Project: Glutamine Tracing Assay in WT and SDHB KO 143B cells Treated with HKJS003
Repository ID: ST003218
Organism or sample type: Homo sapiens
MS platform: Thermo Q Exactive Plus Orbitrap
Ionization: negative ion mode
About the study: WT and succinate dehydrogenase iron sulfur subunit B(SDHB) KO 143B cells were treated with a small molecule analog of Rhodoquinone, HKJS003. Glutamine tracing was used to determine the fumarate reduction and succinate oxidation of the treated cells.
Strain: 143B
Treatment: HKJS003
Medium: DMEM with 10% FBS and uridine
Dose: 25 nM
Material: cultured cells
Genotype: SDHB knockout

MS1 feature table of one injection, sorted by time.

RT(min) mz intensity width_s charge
8.54 639.151 6.5e4 11 -
8.54 155.107 6.2e4 9 -
8.54 117.074 5.8e4 10 -
8.55 663.139 7.3e4 9 -
8.55 295.094 7.0e4 21 -
8.55 662.144 5.9e4 11 -
8.56 333.076 2.9e5 17 -
8.56 265.086 1.5e5 4 -
8.56 635.143 1.4e5 12 -
8.56 166.017 9.7e4 7 -
8.56 103.998 9.5e4 16 -
8.56 127.075 8.6e4 11 -
8.56 145.086 5.9e4 6 -
8.56 362.994 5.6e4 11 -
8.57 638.152 5.0e4 13 -
8.59 618.178 2.9e5 9 -
8.59 131.084 2.9e5 11 -
8.59 640.161 2.4e5 11 -
8.59 613.161 1.9e5 10 1
8.59 306.062 1.8e5 11 -
8.59 623.270 1.7e5 11 -
8.59 288.066 1.5e5 11 -
8.59 646.174 1.4e5 11 1
8.59 623.195 1.3e5 9 -
8.59 645.177 1.0e5 12 -
8.59 636.142 9.7e4 12 1
8.59 117.019 9.3e4 9 -
8.59 180.066 9.2e4 10 -
8.59 165.019 7.4e4 10 -
8.59 329.030 6.9e4 11 -
8.59 610.253 6.0e4 11 -
8.59 306.092 2.1e5 11 -
8.59 311.108 1.6e5 7 1
8.59 225.099 1.4e5 12 -
8.59 638.284 1.2e5 13 1
8.59 646.284 1.1e5 12 -
8.59 652.300 7.6e4 11 -
8.59 294.080 7.5e4 13 -
8.59 617.170 6.0e4 10 -
8.59 306.111 6.0e4 9 -
8.59 657.128 5.5e4 13 1
8.59 644.167 5.4e4 11 -
8.61 619.176 2.9e5 9 1
8.61 618.253 2.4e5 10 1
8.61 641.158 2.2e5 12 -
8.61 152.534 2.2e5 10 -
8.61 155.042 2.1e5 11 -
8.61 637.286 1.7e5 11 -
8.61 624.192 1.7e5 10 1
8.61 143.045 1.6e5 9 -
8.61 273.086 1.5e5 10 -
8.61 293.083 1.3e5 11 -
8.61 312.071 1.3e5 13 -
8.61 259.095 9.7e4 12 -
8.61 651.301 8.5e4 11 -
8.61 291.084 8.2e4 9 -
8.61 331.069 7.7e4 13 -
8.61 622.185 6.0e4 10 -
8.61 616.170 5.5e4 10 -
8.62 624.268 1.7e5 11 1
8.62 609.254 6.4e4 14 -
8.64 132.047 3.5e5 6 -
8.64 278.103 3.2e5 10 -
8.64 152.065 2.9e5 6 -
8.64 632.269 2.2e5 10 1
8.64 174.031 1.1e5 6 -
8.64 305.045 1.0e5 9 -
8.64 335.075 9.3e4 9 -
8.64 177.033 9.1e4 6 -
8.64 343.084 8.9e4 7 -
8.64 76.519 8.3e4 9 -
8.64 77.773 6.4e4 7 -
8.64 604.238 8.1e4 14 1
8.64 275.099 7.2e4 12 1
8.64 647.285 5.4e4 13 1
8.66 75.020 3.4e5 7 -
8.66 78.958 3.0e5 9 -
8.66 156.056 2.8e5 8 -
8.66 334.072 2.4e5 16 -
8.66 150.030 2.2e5 13 -
8.66 170.996 1.2e5 14 -
8.66 169.024 1.1e5 6 -
8.66 220.084 1.0e5 8 -
8.66 338.067 9.5e4 9 -
8.66 129.018 8.3e4 7 -
8.66 244.084 8.3e4 16 -
8.66 228.099 8.3e4 6 -
8.66 226.110 8.3e4 3 -
8.66 254.079 8.1e4 14 -
8.66 282.111 8.0e4 7 -
8.66 307.114 7.2e4 14 -
8.66 366.043 5.2e4 6 -
8.66 543.115 6.9e4 7 -
8.68 216.089 3.6e5 13 -
8.68 117.020 3.3e5 7 -
8.68 213.089 3.0e5 10 -
8.68 228.089 2.6e5 4 -
8.68 212.094 2.4e5 7 -
8.68 119.060 2.3e5 8 -
8.68 178.061 2.2e5 4 -
